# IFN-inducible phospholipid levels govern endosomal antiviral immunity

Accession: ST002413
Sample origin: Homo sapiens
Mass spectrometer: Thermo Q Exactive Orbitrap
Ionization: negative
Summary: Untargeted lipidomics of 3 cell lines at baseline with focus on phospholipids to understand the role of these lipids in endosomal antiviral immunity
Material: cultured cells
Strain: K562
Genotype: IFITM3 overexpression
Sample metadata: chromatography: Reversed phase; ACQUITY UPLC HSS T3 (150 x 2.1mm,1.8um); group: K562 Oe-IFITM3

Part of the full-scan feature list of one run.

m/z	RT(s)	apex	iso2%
942.702	894	2.5e4	-
939.635	894	1.2e4	-
1012.657	894	7.9e3	-
405.225	894	7.7e3	-
170.945	894	6.6e3	-
928.686	895	1.4e4	-
478.152	895	1.3e4	-
211.979	895	1.2e4	-
155.874	895	8.3e3	-
472.242	895	7.5e3	-
879.670	896	1.5e4	-
191.108	896	1.2e4	-
219.978	896	9.8e3	-
298.248	896	8.4e3	-
183.005	896	8.0e3	-
421.205	897	3.7e4	-
892.685	897	1.6e4	-
178.880	897	1.3e4	-
543.165	897	1.1e4	-
197.020	897	8.7e3	-
951.650	897	7.8e3	-
187.010	897	6.8e3	-
954.623	898	9.6e3	-
469.268	898	8.9e3	-
559.310	898	8.1e3	-
206.007	900	2.2e4	-
862.705	900	1.3e4	-
756.468	900	9.9e3	-
752.564	900	9.8e3	-
212.006	901	2.4e4	-
846.664	901	2.0e4	-
295.139	901	1.0e4	-
266.964	901	6.3e3	-
394.177	902	3.1e4	-
160.072	902	8.7e3	-
1399.970	904	1.5e4	-
797.514	904	1.2e4	-
916.700	904	1.0e4	-
1002.813	904	9.6e3	-
746.565	904	9.3e3	-
